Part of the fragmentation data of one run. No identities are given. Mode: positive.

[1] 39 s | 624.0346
          mass    Rel. Int. %
       393.967            4.8
       477.988            7.0
       540.004           14.1
       558.013            7.0
       622.029          100.0

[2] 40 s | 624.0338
          mass    Rel. Int. %
       455.988            4.2
       477.987            5.8
       540.006           17.4
       558.015            6.8
       622.029          100.0

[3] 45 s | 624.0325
          mass    Rel. Int. %
       393.971            4.2
       475.991            5.0
       477.988            5.5
       540.005           13.4
       558.016            4.8
       622.029          100.0

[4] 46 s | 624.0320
          mass    Rel. Int. %
       393.969            4.4
       475.992            4.1
       477.989            5.9
       540.005           13.7
       558.015            5.3
       622.029          100.0

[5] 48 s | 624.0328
          mass    Rel. Int. %
       455.986            6.4
       477.989            5.3
       540.006           14.3
       558.014            4.7
       622.030          100.0

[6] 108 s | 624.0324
          mass    Rel. Int. %
       477.989            5.7
       540.004           14.9
       558.013            5.1
       622.029          100.0

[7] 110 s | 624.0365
          mass    Rel. Int. %
       477.988            5.1
       540.005           12.9
       558.016            4.4
       622.028          100.0

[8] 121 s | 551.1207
          mass    Rel. Int. %
       145.028           11.8
       163.039          100.0
       164.044           11.9
       207.135            8.6
       231.013            4.7
       374.074            8.2
       377.082            5.5
       393.050            8.7
       394.046            5.0
       397.078            7.6
       405.072            5.7
       411.057           20.8
       423.076            6.0
       429.070           10.7

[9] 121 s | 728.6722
          mass    Rel. Int. %
       163.039           29.8
       164.043            4.4
       359.071            5.1
       377.083          100.0
       378.085           16.5

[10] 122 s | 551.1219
          mass    Rel. Int. %
       135.044            4.9
       145.029            4.8
       163.039          100.0
       164.042           12.4
       207.136            6.8
       237.003            4.5
       393.047            6.6
       411.058           12.4
       429.071            8.2

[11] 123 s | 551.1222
          mass    Rel. Int. %
       123.083            4.8
       135.045            4.1
       145.028            7.6
       163.039          100.0
       164.043           11.9
       207.138            5.7
       213.004            8.7
       374.073            4.8
       387.062            6.2
       393.045            9.1
       394.053            4.7
       405.070            5.8
       411.059           15.4
       429.069           12.1

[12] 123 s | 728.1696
          mass    Rel. Int. %
       163.039           47.0
       164.041            7.6
       215.051            9.4
       359.069            4.1
       373.182            4.6
       377.083          100.0
       378.086           10.1

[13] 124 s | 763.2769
          mass    Rel. Int. %
       145.027            6.0
       163.039           26.9
       247.053            5.3
       373.184            8.1
       377.083           11.4
       378.091            6.7
       409.107           24.8
       409.182          100.0
       410.114           12.0
       410.185           16.3
       411.169           20.5
       425.142            5.6

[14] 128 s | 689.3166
          mass    Rel. Int. %
       112.114            4.6
       163.039            4.1
       303.137            2.4
       409.180            2.9
       572.236            2.5
       590.246            2.7
       601.225            2.8
       618.240            3.6
       620.259            2.5
       661.316            4.6
       671.305            3.7
       672.299            3.5
       687.298            2.9
       689.318          100.0

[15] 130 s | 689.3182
          mass    Rel. Int. %
       222.109            2.2
       279.062            2.6
       303.135            3.9
       409.183            2.8
       601.223            2.2
       618.242            5.1
       661.322            5.8
       663.345            2.3
       671.310            4.8
       672.298            3.3
       687.297            2.3
       689.318          100.0

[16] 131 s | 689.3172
          mass    Rel. Int. %
       137.062            1.5
       279.063            1.5
       303.143            2.0
       469.213            1.6
       600.228            1.6
       618.243            4.7
       619.245            2.1
       620.254            2.8
       661.318            2.0
       662.325            2.5
       671.308            5.8
       672.321            4.5
       687.306            4.0
       689.317          100.0

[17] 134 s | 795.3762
          mass    Rel. Int. %
       409.108           20.7
       409.182          100.0
       410.183           24.5
       411.158            9.3
       411.192            7.7

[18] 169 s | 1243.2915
          mass    Rel. Int. %
       303.048           42.5
       304.054            6.9
       325.027            5.2
       331.099           21.0
       332.100            4.6
       465.095            4.5
       629.057            5.4
       633.141          100.0
       634.143           33.5
       635.149            7.0
       649.099            7.5

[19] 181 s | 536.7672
          mass    Rel. Int. %
       112.077           13.1
       145.050            5.4
       161.133            4.5
       414.336           12.2
       457.204            9.8
       457.706            7.1
       479.139            5.2
       526.759            5.8
       527.762          100.0
       528.263           62.0
       528.763           22.0
       529.264            7.7
       534.747            4.7
       536.767           13.9

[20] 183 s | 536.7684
          mass    Rel. Int. %
       161.132           13.7
       163.063           13.6
       414.333           13.1
       432.346           16.2
       457.204           69.5
       457.705           46.4
       458.207           17.0
       526.759           11.0
       527.761          100.0
       528.262           62.8
       528.764           22.0
       534.751           21.3
       535.249           25.3
       536.767           70.3

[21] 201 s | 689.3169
          mass    Rel. Int. %
       137.059            6.5
       163.039            6.8
       220.098           12.4
       222.112            9.5
       339.083            6.9
       374.184           12.3
       383.187           10.4
       397.310           10.0
       404.696            7.1
       464.213            9.8
       470.228           10.3
       633.327            7.8
       671.306            9.9
       689.318          100.0

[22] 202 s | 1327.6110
          mass    Rel. Int. %
       145.050            7.7
       163.061           13.8
       181.122           10.3
       215.179            6.6
       259.078            4.7
       295.102            7.3
       397.308            6.9
       399.322            7.5
       415.320          100.0
       416.323           26.2
       417.334           28.6
       418.337            7.1
       577.371            8.5
       579.384            7.8

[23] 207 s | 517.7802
          mass    Rel. Int. %
       115.040            6.4
       127.040            6.6
       133.051            4.9
       145.050           18.2
       163.061           12.1
       255.210            9.3
       416.353          100.0
       417.356           26.1

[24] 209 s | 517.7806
          mass    Rel. Int. %
        97.031            5.9
       115.041            5.9
       127.040            5.7
       145.050           18.8
       163.061           12.5
       255.210            8.8
       295.102            5.2
       416.353          100.0
       417.356           26.2

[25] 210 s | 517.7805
          mass    Rel. Int. %
        97.031            5.3
       115.040            6.2
       127.040            6.3
       133.051            4.8
       145.050           19.9
       163.060           12.7
       255.211            8.8
       295.101            4.9
       416.353          100.0
       417.355           28.6

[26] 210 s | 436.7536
          mass    Rel. Int. %
        97.031            4.4
       145.050            8.1
       161.133            4.9
       163.060            6.3
       255.210            6.3
       273.221            6.5
       416.353          100.0
       417.355           24.0

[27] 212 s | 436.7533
          mass    Rel. Int. %
       127.041            4.2
       145.049            6.0
       163.061            5.7
       255.210            6.2
       273.219            5.2
       416.352          100.0
       417.355           27.6
       418.358            4.5

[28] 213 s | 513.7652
          mass    Rel. Int. %
        97.031            3.7
       115.041            3.0
       127.040            2.9
       145.050            7.1
       161.133            4.8
       163.060            3.8
       255.210            6.5
       416.352           45.2
       417.354            8.7
       442.200           12.5
       442.704            4.2
       504.760            8.0
       505.257            6.2
       513.766          100.0

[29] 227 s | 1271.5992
          mass    Rel. Int. %
       127.038            4.5
       145.050            4.5
       147.043            4.1
       175.039           11.4
       207.065          100.0
       208.069           15.6
       255.208            8.1
       256.211            4.5
       273.219           13.2
       351.104           12.1
       352.110            5.2
       369.117           36.3
       370.120            8.8

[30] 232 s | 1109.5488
          mass    Rel. Int. %
       147.043            5.5
       147.115            4.2
       175.037           19.2
       176.042            4.4
       207.065          100.0
       208.067           14.3
       255.210            8.0
       273.222            4.6
       351.110            9.8
       369.116           17.5
       370.116            9.2

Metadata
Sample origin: Solanum lycopersicum
Mass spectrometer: maXis
This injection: method: maXis QTOF, C18, positive mode; material: petiole
Data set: 3D Nightshade MaXis
Keywords: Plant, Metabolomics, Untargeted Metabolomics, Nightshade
